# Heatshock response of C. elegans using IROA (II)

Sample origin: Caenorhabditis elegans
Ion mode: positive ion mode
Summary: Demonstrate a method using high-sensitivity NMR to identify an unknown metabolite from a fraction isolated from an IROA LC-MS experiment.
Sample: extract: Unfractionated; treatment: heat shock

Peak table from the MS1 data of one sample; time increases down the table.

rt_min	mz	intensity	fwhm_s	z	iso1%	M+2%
12.50	676.455	1.9e6	82	1	42	-
12.51	834.585	1.9e6	79	-	-	-
12.51	672.421	1.6e6	23	1	38	-
12.55	360.362	5.5e6	12	1	26	-
12.55	547.408	3.5e6	4	-	-	-
12.55	552.425	1.7e6	4	-	-	-
12.56	560.452	1.9e7	4	-	-	-
12.56	562.458	1.6e7	4	1	51	2
12.56	559.448	1.4e7	4	-	-	-
12.56	558.445	9.1e6	4	-	-	-
12.56	557.442	5.3e6	4	-	-	-
12.56	556.439	3.1e6	4	-	-	-
12.56	548.412	3.1e6	4	-	-	-
12.56	546.404	3.1e6	4	-	-	-
12.56	549.415	2.9e6	4	-	-	-
12.56	545.402	2.7e6	4	-	-	-
12.56	558.353	2.6e6	4	-	-	-
12.56	550.418	2.5e6	4	-	-	-
12.56	551.422	2.1e6	4	-	-	-
12.56	555.435	2.0e6	4	-	-	-
12.56	454.330	1.8e6	3	-	-	-
12.56	544.399	1.7e6	4	-	-	-
12.56	554.432	1.6e6	4	-	-	-
12.56	559.357	2.7e6	4	-	-	-
12.56	455.333	1.7e6	3	-	-	-
12.58	316.334	6.2e6	3	-	-	-
12.58	313.324	3.8e6	3	-	-	-
12.59	298.274	8.8e6	3	-	-	-
12.59	315.331	6.8e6	3	-	-	-
12.59	299.277	6.6e6	3	-	-	-
12.59	314.328	6.3e6	3	-	-	-
12.59	300.281	3.9e6	3	-	-	-
12.59	312.321	2.0e6	3	-	-	-
12.59	502.348	1.8e6	4	2	60	-
12.61	453.317	2.7e6	4	1	44	12
12.61	495.328	7.6e6	4	-	-	-
12.61	494.324	6.4e6	4	-	-	-
12.61	516.398	5.0e6	4	-	-	-
12.61	496.331	4.7e6	4	1	39	14
12.61	517.402	4.5e6	4	-	-	-
12.61	515.395	4.1e6	4	-	-	-
12.61	514.392	2.9e6	4	-	-	-
12.61	452.314	2.9e6	4	-	-	-
12.61	518.405	2.8e6	4	-	-	-
12.61	480.335	2.7e6	4	2	55	-
12.61	513.388	1.6e6	4	-	-	-
12.62	504.398	2.0e6	4	-	-	-
12.63	483.328	4.7e6	4	-	-	-
12.63	482.324	4.1e6	4	-	-	-
12.63	484.331	2.6e6	4	1	38	14
12.63	503.395	2.4e6	3	-	-	-
12.63	502.392	1.8e6	4	-	-	-
12.66	212.143	6.6e6	3	1	17	-
12.67	279.159	9.6e6	6	1	19	2
12.67	149.023	8.0e6	5	1	8	-
12.67	205.086	5.0e6	4	1	14	-
12.67	458.322	3.0e6	4	2	51	-
12.70	556.438	4.3e6	5	-	-	-
12.70	555.435	2.1e6	5	-	-	-
12.70	583.437	2.1e6	5	-	-	-
12.70	582.433	1.9e6	5	-	-	-
12.71	558.445	1.5e7	4	-	-	-
12.71	557.442	8.4e6	4	-	-	-
12.71	559.357	3.4e6	5	-	-	-
12.71	854.584	2.0e6	5	1	55	-
12.72	558.353	2.6e6	5	-	-	-
12.72	584.440	1.7e6	5	-	-	-
12.72	581.430	1.7e6	5	-	-	-
12.74	525.375	3.2e6	7	1	44	20
12.74	483.328	1.8e6	4	-	-	-
12.74	482.325	1.8e6	3	-	-	-
12.75	810.557	3.3e6	5	1	45	11
12.75	255.232	1.8e6	5	1	17	-
12.75	301.324	1.7e6	4	-	-	-
12.75	287.277	1.7e6	3	-	-	-
12.76	286.274	2.2e6	4	-	-	-
12.80	766.531	6.4e6	4	1	39	11
12.80	806.554	2.3e6	54	1	48	-
12.84	723.508	3.1e6	6	-	-	-
12.87	722.505	7.5e6	6	-	-	-
12.87	322.295	2.0e6	9	1	15	9
12.87	283.263	1.9e6	10	1	19	-
12.89	678.475	1.6e7	7	1	35	8
12.90	683.434	1.9e6	5	1	39	11
12.92	503.395	1.9e7	5	-	-	-
12.92	504.398	1.7e7	5	-	-	-
12.92	502.391	1.6e7	4	-	-	-
12.92	501.388	1.2e7	4	-	-	-
12.92	505.401	9.6e6	5	1	4	-
12.92	500.385	7.2e6	4	-	-	-
12.92	499.381	4.2e6	4	-	-	-
12.92	498.378	2.0e6	4	-	-	-
12.93	505.309	1.7e6	5	1	50	-
12.94	639.408	2.8e6	4	1	44	9
12.95	634.453	1.5e7	5	1	35	10
13.00	590.426	1.9e7	5	1	35	7
13.01	595.382	3.0e6	5	1	34	9
13.02	228.232	2.6e6	4	1	14	-
13.02	548.452	8.0e6	4	-	-	-
13.02	546.445	6.3e6	4	-	-	-
13.03	526.378	1.6e7	4	1	43	15
13.03	547.448	7.7e6	4	-	-	-
13.03	549.455	6.5e6	4	1	49	-
13.03	545.442	4.1e6	4	-	-	-
13.03	502.419	3.8e6	4	-	-	-
13.03	503.422	3.7e6	4	1	49	-
13.03	501.416	3.3e6	4	-	-	-
13.03	544.439	2.4e6	4	-	-	-
13.03	547.357	2.3e6	4	-	-	-
13.03	481.349	6.6e6	4	-	-	-
13.03	480.346	5.6e6	4	-	-	-
13.04	500.413	2.1e6	4	-	-	-
13.04	312.362	1.7e6	25	1	23	-
13.04	551.355	4.9e6	6	-	-	-
13.04	482.352	4.0e6	4	1	43	14
13.08	378.272	2.2e6	4	-	-	-
13.08	377.269	2.0e6	4	-	-	-
13.11	507.329	7.9e6	6	1	30	5
13.14	463.303	8.0e6	6	1	27	5
13.16	370.295	1.7e7	6	1	22	3
13.16	419.277	6.9e6	6	1	25	-
13.16	397.295	3.9e6	6	-	-	-
13.17	375.251	3.3e6	7	1	24	-
13.17	227.128	2.3e6	7	1	12	-
13.19	509.343	4.3e6	4	-	-	-
13.20	508.340	4.0e6	4	-	-	-
13.20	510.347	2.3e6	4	1	45	17
13.20	531.417	2.0e6	5	-	-	-
13.20	530.414	1.9e6	4	-	-	-
13.20	532.421	1.9e6	4	1	52	-
13.24	547.384	2.2e6	7	-	-	-
13.24	526.314	4.2e6	8	-	-	-
13.24	548.388	2.3e6	7	-	-	-
13.25	527.318	5.0e6	9	-	-	-
13.25	528.321	2.9e6	8	1	41	14
13.25	549.391	2.1e6	7	-	-	-
13.25	343.227	7.9e6	4	1	22	3
13.31	576.474	5.5e6	5	-	-	-
13.31	577.477	4.2e6	5	1	48	-
13.33	551.390	1.3e7	5	-	-	-
13.33	550.387	1.0e7	5	-	-	-
13.33	552.394	8.0e6	5	1	45	17
13.33	575.471	5.2e6	5	-	-	-
13.33	574.467	4.5e6	5	-	-	-
13.33	573.464	3.2e6	5	-	-	-
13.33	572.461	1.9e6	5	-	-	-
13.39	488.412	8.4e6	2	-	-	-
13.40	489.415	1.1e7	3	-	-	-
13.41	470.352	1.5e7	4	1	37	11
13.41	490.419	1.2e7	5	-	-	-
13.41	491.422	6.5e6	5	-	-	-
13.42	954.733	1.6e6	4	1	80	-
13.43	484.389	1.2e7	4	-	-	-
13.43	483.386	7.2e6	4	-	-	-
13.44	481.379	1.9e6	4	-	-	-
13.45	485.393	1.9e7	5	-	-	-
13.45	473.352	1.9e6	4	-	-	-
13.45	482.383	3.7e6	4	-	-	-
13.45	489.315	1.8e6	6	1	42	12
13.56	509.380	1.7e6	5	-	-	-
13.59	511.396	2.2e6	6	-	-	-
13.60	510.393	1.7e6	6	-	-	-
13.60	496.340	2.1e6	5	-	-	-
13.62	388.394	2.9e6	10	1	30	-
13.62	497.343	2.4e6	5	-	-	-
13.66	102.034	8.8e6	14	-	-	-
13.67	556.442	2.3e6	4	1	35	7
13.71	102.034	9.2e6	3	-	-	-
13.72	512.416	3.6e6	4	1	38	29
13.73	493.348	2.2e6	5	1	44	-
13.74	492.345	2.1e6	5	-	-	-
13.77	102.034	1.1e7	7	-	-	-
13.77	144.982	6.2e6	121	-	-	-
13.77	539.391	1.7e6	6	-	-	-
13.79	468.390	3.9e6	4	-	-	-
13.83	424.363	4.5e6	5	1	21	4
13.83	498.347	1.6e6	5	1	39	13
13.84	497.343	3.0e6	5	-	-	-
13.84	496.340	2.7e6	5	-	-	-
13.87	102.034	1.1e7	4	-	-	-
13.88	380.337	4.5e6	4	1	22	3
13.88	336.311	4.3e6	5	1	19	-
13.88	319.284	3.0e6	4	1	19	-
13.88	505.316	2.7e6	4	1	50	-
13.93	102.034	1.2e7	3	-	-	-
13.94	199.169	1.8e6	4	1	16	-
13.94	101.071	5.2e6	38	1	6	-
13.98	110.020	2.0e6	39	-	-	-
13.98	124.087	3.8e6	66	-	-	-
14.05	81.520	1.8e6	3	-	-	-
14.08	200.201	2.5e6	54	-	-	-
14.10	672.422	1.9e6	6	1	41	-
14.11	105.042	2.4e6	95	-	-	-
14.11	854.553	2.3e6	6	1	42	-
14.12	760.585	1.8e7	9	1	47	11
14.12	808.583	1.5e7	5	1	50	25
14.12	786.601	1.5e7	12	1	47	19
14.12	303.232	1.5e7	5	-	-	-
14.12	304.235	1.5e7	5	-	-	-
14.12	838.557	1.2e7	6	1	50	-
